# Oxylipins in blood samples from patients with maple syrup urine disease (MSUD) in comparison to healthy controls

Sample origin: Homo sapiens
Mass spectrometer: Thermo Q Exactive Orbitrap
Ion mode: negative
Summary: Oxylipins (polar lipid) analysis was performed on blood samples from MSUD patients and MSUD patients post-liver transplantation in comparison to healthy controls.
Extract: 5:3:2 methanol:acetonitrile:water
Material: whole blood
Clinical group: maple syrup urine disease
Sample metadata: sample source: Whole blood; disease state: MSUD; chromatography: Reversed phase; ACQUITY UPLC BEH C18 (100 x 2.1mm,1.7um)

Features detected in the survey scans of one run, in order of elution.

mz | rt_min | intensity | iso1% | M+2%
525.271 | 2.29 | 2.4e5 | - | -
243.124 | 2.29 | 2.2e5 | - | -
179.053 | 2.29 | 2.0e5 | - | -
552.201 | 2.29 | 1.8e5 | - | -
299.150 | 2.29 | 1.3e5 | - | -
386.227 | 2.29 | 1.2e5 | - | -
602.193 | 2.29 | 1.2e5 | - | -
246.038 | 2.29 | 1.1e5 | - | -
674.298 | 2.29 | 1.0e5 | - | -
598.246 | 2.29 | 1.0e5 | - | -
542.215 | 2.29 | 9.3e4 | - | -
656.343 | 2.29 | 6.2e4 | - | -
153.091 | 2.29 | 5.9e4 | - | -
447.260 | 2.29 | 5.3e4 | - | -
213.074 | 2.29 | 2.9e5 | - | -
590.275 | 2.29 | 1.4e5 | - | -
275.045 | 2.29 | 1.3e5 | - | -
610.300 | 2.29 | 1.2e5 | - | -
203.045 | 2.29 | 8.5e4 | - | -
352.086 | 2.31 | 2.2e5 | - | -
241.108 | 2.31 | 1.3e5 | - | -
448.176 | 2.31 | 1.2e5 | - | -
421.114 | 2.31 | 9.3e4 | - | -
578.238 | 2.31 | 8.9e4 | - | -
329.190 | 2.31 | 6.8e4 | - | -
317.161 | 2.31 | 5.6e4 | - | -
216.909 | 2.31 | 5.4e4 | - | -
448.213 | 2.31 | 3.6e5 | 21 | -
143.107 | 2.31 | 3.1e5 | - | -
339.229 | 2.31 | 2.9e5 | - | -
405.192 | 2.31 | 2.5e5 | 21 | -
510.189 | 2.31 | 9.9e4 | - | -
345.146 | 2.31 | 9.3e4 | - | -
155.107 | 2.31 | 9.2e4 | - | -
239.092 | 2.31 | 9.1e4 | - | -
356.118 | 2.31 | 8.5e4 | - | -
458.197 | 2.31 | 7.8e4 | - | -
411.185 | 2.31 | 7.3e4 | - | -
704.308 | 2.31 | 7.0e4 | - | -
255.085 | 2.31 | 6.6e4 | - | -
193.086 | 2.31 | 6.6e4 | - | -
489.212 | 2.31 | 6.5e4 | - | -
228.124 | 2.31 | 6.4e4 | - | -
308.009 | 2.31 | 5.9e4 | - | -
636.280 | 2.31 | 5.6e4 | - | -
591.278 | 2.31 | 5.6e4 | - | -
757.252 | 2.31 | 5.5e4 | - | -
447.201 | 2.31 | 5.4e4 | - | -
215.071 | 2.32 | 1.3e5 | - | -
541.266 | 2.32 | 7.2e4 | - | -
171.081 | 2.32 | 6.2e4 | - | -
480.178 | 2.33 | 1.0e5 | - | -
331.177 | 2.33 | 8.4e4 | - | -
592.290 | 2.33 | 8.0e4 | - | -
233.085 | 2.33 | 7.0e4 | - | -
614.332 | 2.34 | 4.7e5 | 33 | -
446.197 | 2.34 | 2.3e5 | - | -
215.128 | 2.34 | 1.1e5 | - | -
586.198 | 2.34 | 7.3e4 | - | -
188.071 | 2.34 | 5.7e4 | - | -
427.180 | 2.34 | 5.7e4 | - | -
205.086 | 2.34 | 5.7e4 | - | -
568.234 | 2.34 | 5.5e4 | - | -
130.065 | 2.34 | 1.8e5 | - | -
495.151 | 2.34 | 1.4e5 | - | -
508.232 | 2.34 | 6.9e4 | - | -
453.212 | 2.34 | 6.9e4 | - | -
612.316 | 2.34 | 5.9e4 | - | -
344.655 | 2.35 | 8.0e4 | - | -
375.156 | 2.35 | 6.4e4 | - | -
522.189 | 2.35 | 5.8e4 | - | -
463.255 | 2.36 | 3.6e5 | 27 | -
160.975 | 2.36 | 1.9e5 | - | -
526.279 | 2.36 | 1.7e5 | - | -
343.130 | 2.36 | 1.1e5 | - | -
524.249 | 2.36 | 9.9e4 | - | -
431.265 | 2.36 | 8.0e4 | - | -
397.178 | 2.36 | 6.0e4 | - | -
157.011 | 2.37 | 1.9e5 | - | -
329.115 | 2.37 | 1.7e5 | - | -
255.124 | 2.37 | 1.2e5 | - | -
198.113 | 2.37 | 8.1e4 | - | -
345.156 | 2.37 | 7.9e4 | - | -
391.152 | 2.37 | 5.9e4 | - | -
232.922 | 2.37 | 5.7e4 | - | -
538.243 | 2.37 | 5.2e4 | - | -
387.185 | 2.37 | 4.6e5 | 24 | -
544.234 | 2.37 | 9.3e4 | - | -
104.952 | 2.37 | 7.7e4 | - | -
610.190 | 2.37 | 7.0e4 | - | -
690.317 | 2.37 | 6.5e4 | - | -
520.173 | 2.37 | 5.3e4 | - | -
201.113 | 2.38 | 4.6e5 | 12 | -
498.192 | 2.38 | 2.8e5 | 20 | -
481.245 | 2.38 | 1.4e5 | - | -
632.286 | 2.38 | 7.9e4 | - | -
269.140 | 2.38 | 7.2e4 | - | -
113.023 | 2.38 | 1.3e5 | - | -
279.124 | 2.38 | 9.2e4 | - | -
216.106 | 2.38 | 5.5e4 | - | -
